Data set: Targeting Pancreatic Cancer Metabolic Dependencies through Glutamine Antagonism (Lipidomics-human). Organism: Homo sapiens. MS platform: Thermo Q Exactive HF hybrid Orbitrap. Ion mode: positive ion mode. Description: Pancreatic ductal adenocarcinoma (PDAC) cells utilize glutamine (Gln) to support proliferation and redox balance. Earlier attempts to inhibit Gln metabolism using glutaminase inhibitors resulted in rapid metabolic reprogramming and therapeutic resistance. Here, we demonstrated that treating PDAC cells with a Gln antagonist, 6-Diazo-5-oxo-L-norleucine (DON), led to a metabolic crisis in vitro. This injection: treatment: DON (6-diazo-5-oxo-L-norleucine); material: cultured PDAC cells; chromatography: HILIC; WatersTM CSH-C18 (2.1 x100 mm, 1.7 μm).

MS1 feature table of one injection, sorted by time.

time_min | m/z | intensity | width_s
10.85 | 380.1501 | 9.8e4 | 12
10.85 | 77.7772 | 9.7e4 | 6
10.85 | 212.0391 | 9.3e4 | 20
10.85 | 385.1530 | 8.9e4 | 9
10.85 | 446.1580 | 8.6e4 | 10
10.85 | 155.0127 | 7.3e4 | 11
10.85 | 240.0654 | 6.8e4 | 15
10.85 | 124.0729 | 6.7e4 | 11
10.85 | 289.5656 | 6.6e4 | 10
10.85 | 140.9972 | 6.5e4 | 17
10.85 | 71.0735 | 6.3e4 | 11
10.85 | 130.1423 | 6.1e4 | 24
10.85 | 77.7545 | 6.1e4 | 20
10.85 | 485.7977 | 6.0e4 | 19
10.85 | 238.5634 | 5.5e4 | 13
10.85 | 189.0181 | 5.0e4 | 10
10.85 | 469.1969 | 4.9e4 | 13
10.85 | 580.1208 | 4.7e4 | 6
10.85 | 121.5373 | 4.5e4 | 7
10.85 | 121.5242 | 4.3e4 | 18
10.85 | 77.7885 | 3.8e4 | 16
10.85 | 165.9825 | 3.7e4 | 43
10.85 | 119.7542 | 3.4e4 | 11
10.85 | 258.4035 | 3.4e4 | 10
10.85 | 121.5092 | 3.3e4 | 17
10.85 | 98.9833 | 3.3e4 | 11
10.85 | 77.7091 | 3.2e4 | 17
10.85 | 121.5579 | 3.2e4 | 10
10.85 | 233.0440 | 3.0e4 | 7
10.85 | 216.0384 | 3.0e4 | 14
10.85 | 143.0816 | 3.0e4 | 22
10.85 | 86.9671 | 2.9e4 | 15
10.85 | 254.0765 | 2.9e4 | 10
10.85 | 352.0718 | 2.9e4 | 17
10.85 | 224.0877 | 2.9e4 | 12
10.85 | 422.0471 | 2.7e4 | 12
10.85 | 215.9858 | 2.4e4 | 22
10.85 | 67.1906 | 2.3e4 | 7
10.87 | 121.4683 | 1.9e5 | 11
10.87 | 537.1933 | 1.7e5 | 11
10.87 | 196.0394 | 1.7e5 | 19
10.87 | 98.9845 | 1.6e5 | 12
10.87 | 77.7664 | 1.5e5 | 7
10.87 | 121.5118 | 1.3e5 | 10
10.87 | 121.5343 | 8.3e4 | 10
10.87 | 183.0613 | 5.9e4 | 12
10.87 | 240.0992 | 5.8e4 | 10
10.87 | 485.7914 | 5.2e4 | 23
10.87 | 77.7202 | 5.1e4 | 14
10.87 | 77.7539 | 4.9e4 | 10
10.87 | 77.7717 | 4.7e4 | 19
10.87 | 104.1269 | 4.6e4 | 16
10.87 | 125.0509 | 4.2e4 | 12
10.87 | 257.9491 | 4.0e4 | 9
10.87 | 411.0637 | 4.0e4 | 12
10.87 | 77.7457 | 3.8e4 | 16
10.87 | 491.0771 | 3.7e4 | 13
10.87 | 71.0729 | 3.5e4 | 12
10.87 | 123.0804 | 3.5e4 | 21
10.87 | 370.0518 | 3.2e4 | 26
10.87 | 182.0592 | 3.2e4 | 13
10.87 | 418.0969 | 3.1e4 | 11
10.87 | 592.1962 | 3.0e4 | 7
10.87 | 418.1097 | 3.0e4 | 12
10.87 | 125.1017 | 3.0e4 | 12
10.87 | 321.1054 | 2.8e4 | 9
10.87 | 445.1626 | 2.8e4 | 18
10.87 | 77.7287 | 2.7e4 | 22
10.87 | 121.5073 | 2.6e4 | 21
10.87 | 77.7400 | 2.6e4 | 18
10.87 | 200.0724 | 2.5e4 | 15
10.87 | 222.0031 | 2.3e4 | 15
10.87 | 120.0492 | 2.3e4 | 11
10.90 | 121.5146 | 1.8e5 | 7
10.90 | 82.0145 | 1.5e5 | 39
10.90 | 77.7436 | 1.4e5 | 15
10.90 | 77.7660 | 1.4e5 | 12
10.90 | 121.4918 | 1.4e5 | 17
10.90 | 212.1480 | 1.2e5 | 6
10.90 | 121.5360 | 8.7e4 | 17
10.90 | 77.7777 | 7.2e4 | 20
10.90 | 77.7787 | 7.0e4 | 7
10.90 | 121.4660 | 4.5e4 | 15
10.90 | 77.7741 | 3.8e4 | 22
10.90 | 77.7477 | 3.4e4 | 7
10.90 | 77.7599 | 3.4e4 | 17
10.90 | 121.5023 | 3.3e4 | 23
10.90 | 205.2298 | 2.9e4 | 25
10.90 | 77.7602 | 2.9e4 | 17
10.92 | 428.0357 | 1.5e5 | 15
10.92 | 77.7766 | 1.3e5 | 10
10.92 | 121.4466 | 1.2e5 | 15
10.92 | 524.0566 | 7.8e4 | 16
10.92 | 389.1780 | 7.3e4 | 10
10.92 | 77.7413 | 5.3e4 | 10
10.92 | 204.2202 | 5.3e4 | 22
10.92 | 300.2012 | 4.3e4 | 22
10.92 | 121.4737 | 4.2e4 | 13
10.92 | 384.0647 | 3.7e4 | 13
10.92 | 77.7589 | 3.4e4 | 13
10.92 | 213.0943 | 3.4e4 | 17
10.92 | 384.5481 | 3.2e4 | 10
10.92 | 877.1581 | 2.9e4 | 6
10.92 | 131.8269 | 2.8e4 | 9
10.92 | 103.0525 | 2.8e4 | 18
10.92 | 77.7466 | 2.8e4 | 20
10.92 | 77.7997 | 2.6e4 | 19
10.92 | 121.5573 | 2.6e4 | 17
10.95 | 77.7315 | 1.2e5 | 13
10.95 | 121.5347 | 1.0e5 | 8
10.95 | 131.7172 | 9.7e4 | 14
10.95 | 170.0578 | 9.1e4 | 17
10.95 | 72.0561 | 6.7e4 | 11
10.95 | 121.5014 | 6.6e4 | 8
10.95 | 486.1459 | 5.8e4 | 19
10.95 | 295.1020 | 5.4e4 | 22
10.95 | 121.4250 | 4.9e4 | 16
10.95 | 121.5184 | 4.1e4 | 12
10.95 | 170.0325 | 4.0e4 | 14
10.95 | 162.1126 | 3.9e4 | 7
10.95 | 281.0296 | 3.8e4 | 18
10.95 | 77.7684 | 3.8e4 | 19
10.95 | 77.7625 | 3.4e4 | 21
10.95 | 77.7341 | 3.3e4 | 23
10.95 | 121.4640 | 3.0e4 | 17
10.95 | 77.7485 | 2.9e4 | 10
10.95 | 93.4812 | 2.7e4 | 21
10.95 | 121.4868 | 2.4e4 | 14
10.97 | 149.0235 | 1.9e5 | 21
10.97 | 154.0587 | 1.1e5 | 12
10.97 | 258.0318 | 1.1e5 | 14
10.97 | 171.1686 | 8.8e4 | 45
10.97 | 131.7459 | 7.1e4 | 9
10.97 | 686.0967 | 7.0e4 | 16
10.97 | 85.0767 | 6.8e4 | 8
10.97 | 132.4091 | 6.5e4 | 9
10.97 | 405.2083 | 5.0e4 | 13
10.97 | 115.0505 | 4.9e4 | 8
10.97 | 288.0859 | 3.2e4 | 5
10.99 | 121.4701 | 1.4e5 | 18
10.99 | 77.7319 | 1.0e5 | 13
10.99 | 343.1637 | 9.9e4 | 10
10.99 | 87.0795 | 5.9e4 | 16
10.99 | 130.0867 | 3.3e4 | 8
10.99 | 198.2090 | 3.1e4 | 7
10.99 | 143.0108 | 2.7e4 | 13
11.02 | 212.1513 | 7.7e4 | 31
11.02 | 203.2743 | 5.1e4 | 28
11.02 | 131.7184 | 4.5e4 | 15
11.02 | 125.0823 | 3.5e4 | 7
11.02 | 228.0828 | 3.5e4 | 10
11.02 | 93.0408 | 2.8e4 | 12
11.04 | 121.5134 | 1.7e5 | 12
11.04 | 129.0930 | 1.5e5 | 12
11.04 | 129.0403 | 1.3e5 | 10
11.04 | 136.0483 | 1.2e5 | 16
11.04 | 154.0589 | 1.2e5 | 9
11.04 | 169.0284 | 4.1e4 | 10
11.04 | 265.1444 | 3.6e4 | 21
11.04 | 234.0212 | 3.4e4 | 13
11.04 | 427.1229 | 2.9e4 | 9
11.04 | 88.0876 | 2.7e4 | 9
11.04 | 306.0293 | 2.6e4 | 20
11.04 | 102.0371 | 2.5e4 | 8
11.04 | 83.0152 | 2.5e4 | 8
11.04 | 94.0789 | 2.3e4 | 10
11.06 | 210.0550 | 1.6e5 | 13
11.06 | 244.0602 | 3.9e4 | 10
11.06 | 97.0289 | 3.8e4 | 24
11.06 | 131.0818 | 3.0e4 | 13
11.06 | 188.1029 | 3.0e4 | 10
11.06 | 229.0494 | 2.7e4 | 9
11.06 | 257.0739 | 2.6e4 | 23
11.06 | 89.1080 | 2.5e4 | 32
11.08 | 82.0144 | 1.4e5 | 9
11.08 | 194.0776 | 1.3e5 | 14
11.08 | 91.0526 | 5.3e4 | 10
11.08 | 205.0565 | 3.7e4 | 5
11.08 | 402.1597 | 3.2e4 | 10
11.08 | 87.1004 | 2.8e4 | 12
11.08 | 258.0760 | 2.3e4 | 5
11.08 | 214.0620 | 2.3e4 | 7
11.10 | 230.0957 | 1.7e5 | 13
11.10 | 77.7661 | 7.2e4 | 18
11.10 | 203.0001 | 4.7e4 | 17
11.10 | 242.0983 | 3.6e4 | 8
11.10 | 140.9975 | 3.3e4 | 5
11.12 | 90.0713 | 1.8e5 | 15
11.12 | 252.0774 | 5.6e4 | 19
11.12 | 193.0948 | 4.5e4 | 18
11.12 | 219.0263 | 4.4e4 | 20
11.12 | 172.0455 | 3.7e4 | 12
11.12 | 91.0548 | 3.4e4 | 13
11.12 | 308.0647 | 3.2e4 | 9
11.12 | 128.9537 | 2.3e4 | 32
11.12 | 186.1062 | 2.3e4 | 16
11.15 | 383.1151 | 7.8e4 | 21
11.15 | 134.0189 | 2.8e4 | 10
11.15 | 488.1277 | 2.5e4 | 10
11.17 | 143.0190 | 5.2e4 | 16
